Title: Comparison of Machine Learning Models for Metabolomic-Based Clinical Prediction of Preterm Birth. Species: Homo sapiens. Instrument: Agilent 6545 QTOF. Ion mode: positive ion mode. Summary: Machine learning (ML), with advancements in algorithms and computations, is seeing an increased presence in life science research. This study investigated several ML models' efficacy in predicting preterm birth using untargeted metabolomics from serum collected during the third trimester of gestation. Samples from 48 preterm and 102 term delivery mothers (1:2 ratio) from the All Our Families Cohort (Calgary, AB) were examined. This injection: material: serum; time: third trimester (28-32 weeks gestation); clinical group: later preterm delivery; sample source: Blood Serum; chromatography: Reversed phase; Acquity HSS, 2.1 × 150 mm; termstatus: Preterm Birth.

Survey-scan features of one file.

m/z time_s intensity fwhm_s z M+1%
197.128 200 6.8e2 3 - -
195.074 200 2.3e3 4 - -
199.058 200 1.4e3 8 - -
180.101 200 6.2e2 6 - -
401.184 200 2.6e3 4 1 25
306.150 200 1.9e3 11 - -
582.298 200 1.5e3 4 1 25
340.132 200 5.6e2 4 - -
323.156 201 2.6e3 10 1 18
89.531 201 5.9e2 3 - -
269.119 201 5.2e2 10 - -
105.015 201 5.1e2 2 - -
542.293 201 3.1e3 3 1 26
182.079 201 1.5e3 4 - -
277.115 201 1.3e3 6 - -
145.086 201 1.2e3 4 - -
351.151 201 1.1e3 6 - -
167.997 201 1.1e3 4 - -
167.068 201 8.7e2 4 - -
139.073 201 7.8e2 4 - -
196.094 201 7.1e2 13 - -
57.069 201 6.5e2 3 - -
376.160 201 5.7e2 4 - -
247.049 201 2.5e3 3 - -
432.209 201 2.3e3 5 1 19
109.064 201 7.0e2 4 - -
293.090 201 6.3e2 4 - -
337.172 201 5.3e2 4 - -
267.131 202 8.4e2 4 - -
260.149 202 7.0e2 6 - -
367.148 202 2.6e3 6 - -
163.034 202 1.8e3 3 - -
171.099 202 1.5e3 3 - -
395.177 202 8.5e2 6 - -
228.134 202 1.4e3 3 - -
202.107 202 1.1e3 3 - -
120.531 202 5.5e2 5 - -
425.188 203 2.0e3 2 - -
367.182 203 1.9e3 9 1 17
184.096 203 1.5e3 4 - -
334.173 203 9.3e2 3 - -
521.333 203 7.8e2 3 - -
437.311 203 9.1e2 3 - -
294.147 203 8.3e2 7 - -
316.161 203 7.1e2 5 - -
170.081 203 7.1e2 3 - -
156.102 203 5.3e2 9 - -
321.141 203 3.3e3 3 1 16
178.084 203 3.3e3 7 1 10
120.081 203 2.2e3 4 - -
299.159 203 1.1e3 4 - -
249.156 204 1.9e3 4 - -
298.096 204 8.1e2 3 - -
267.170 204 1.0e3 3 - -
187.088 204 3.2e3 2 1 14
139.051 204 2.0e3 3 - -
225.122 204 1.3e3 3 - -
323.100 204 1.2e3 3 - -
256.174 204 7.9e2 3 - -
102.091 204 6.6e2 4 - -
239.148 205 3.2e3 3 1 13
287.109 205 9.1e2 6 - -
228.092 205 6.7e2 3 - -
87.028 205 9.7e2 3 - -
145.017 205 6.4e2 2 - -
219.053 205 2.1e3 4 - -
133.052 205 9.9e2 3 - -
73.065 205 7.7e2 3 - -
107.541 205 6.6e2 3 - -
111.044 206 2.1e3 3 - -
167.002 206 1.4e3 3 - -
569.291 206 1.4e3 4 1 31
144.102 206 1.0e3 3 - -
548.378 206 9.4e2 6 1 35
89.060 206 6.5e2 3 - -
258.134 206 6.0e2 5 - -
216.594 206 5.7e2 10 - -
180.063 206 5.5e2 7 - -
173.018 206 1.3e3 4 - -
117.102 206 1.6e3 3 - -
346.172 206 1.0e3 6 - -
241.154 206 9.2e2 4 - -
285.149 206 7.0e2 3 - -
104.517 207 5.6e2 7 - -
200.128 207 1.8e3 3 - -
203.054 207 1.2e3 6 - -
693.366 207 1.1e3 3 1 34
391.201 207 7.6e2 5 - -
420.209 207 5.6e2 5 - -
542.293 207 3.8e3 3 1 29
478.251 207 3.8e3 3 1 20
257.099 207 2.9e3 6 1 13
379.182 207 2.1e3 4 1 19
299.111 207 8.4e2 7 - -
115.054 207 8.3e2 4 - -
406.194 207 7.8e2 3 - -
91.054 207 7.1e2 4 - -
462.219 207 5.9e2 10 - -
142.539 207 5.1e2 5 - -
441.331 208 3.0e3 3 1 25
143.072 208 2.2e3 3 - -
160.076 208 1.2e3 4 - -
117.057 208 1.1e3 3 - -
335.090 208 9.1e2 4 - -
447.132 208 6.4e2 3 - -
531.277 208 5.2e2 13 - -
243.044 208 5.1e2 4 - -
409.186 208 3.8e3 2 1 20
275.109 208 3.1e3 3 1 15
249.060 208 1.8e3 5 1 14
302.147 208 1.5e3 3 - -
267.133 208 1.2e3 4 - -
373.191 208 1.1e3 16 - -
270.094 208 1.0e3 4 - -
635.324 208 7.4e2 3 - -
651.222 208 5.5e2 2 - -
130.065 208 3.0e3 4 - -
431.225 208 2.3e3 3 - -
142.065 208 1.4e3 4 - -
228.083 208 1.1e3 3 - -
289.049 208 9.5e2 4 - -
122.025 208 8.1e2 3 - -
617.314 209 1.5e3 12 1 35
256.115 209 9.2e2 5 - -
446.239 209 8.6e2 4 - -
306.039 209 5.9e2 5 - -
401.214 209 5.5e2 4 - -
301.125 209 3.5e3 4 1 11
515.282 209 1.9e3 3 1 29
464.235 209 1.2e3 7 - -
161.065 210 1.2e3 4 - -
136.073 210 1.9e3 4 - -
289.125 210 1.7e3 8 - -
269.098 210 1.3e3 13 - -
200.090 210 1.1e3 4 - -
144.102 210 5.2e2 11 - -
172.052 211 1.1e3 3 - -
197.128 211 9.4e2 6 - -
321.150 211 8.4e2 6 - -
297.092 211 6.5e2 6 - -
193.084 211 3.0e3 4 1 16
185.114 211 2.6e3 3 - -
115.075 211 7.9e2 4 - -
240.122 211 6.2e2 6 - -
106.004 211 5.3e2 94 - -
236.127 212 3.5e3 3 1 16
237.159 212 1.5e3 4 1 16
233.063 212 1.4e3 3 - -
284.160 212 1.0e3 4 - -
281.112 212 1.0e3 3 - -
173.107 212 9.4e2 3 - -
177.051 212 6.4e2 5 - -
166.084 212 3.7e3 4 - -
189.123 212 1.8e3 3 - -
102.091 212 1.3e3 3 - -
397.304 212 1.1e3 3 - -
388.183 213 7.3e2 4 - -
167.068 213 1.2e3 5 - -
349.092 213 5.8e2 2 - -
404.214 213 3.6e3 7 1 20
271.114 213 1.9e3 5 - -
337.172 213 1.7e3 5 1 20
231.170 213 1.5e3 4 - -
433.212 213 1.0e3 6 - -
106.027 214 6.9e2 4 - -
575.303 214 5.9e2 5 - -
428.195 214 5.2e2 4 - -
591.298 214 5.1e2 3 - -
131.036 214 3.6e3 4 - -
261.064 214 3.3e3 4 - -
226.015 214 1.4e3 4 - -
291.132 214 7.4e2 5 - -
321.061 214 6.9e2 2 - -
138.091 214 6.6e2 4 - -
693.365 214 5.7e2 6 - -
85.012 214 5.7e2 4 - -
286.125 214 5.1e2 3 - -
187.096 214 2.2e3 4 - -
299.079 214 2.1e3 3 - -
96.520 214 1.4e3 4 - -
215.023 214 7.1e2 4 - -
193.045 214 6.1e2 4 - -
95.049 214 5.9e2 5 - -
187.062 214 5.5e2 3 - -
56.964 214 5.2e2 5 - -
210.044 215 1.3e3 4 - -
379.133 215 1.1e3 3 - -
582.298 215 9.9e2 2 - -
165.138 215 6.9e2 4 - -
285.119 215 6.4e2 1 - -
454.191 215 5.3e2 5 - -
131.538 215 5.2e2 4 - -
209.078 215 3.7e3 5 1 11
448.240 215 1.7e3 6 1 23
103.590 215 1.7e3 3 - -
195.149 215 8.9e2 3 - -
56.049 215 8.8e2 3 - -
97.991 215 8.0e2 4 - -
126.592 215 5.7e2 3 - -
122.031 215 5.3e2 5 - -
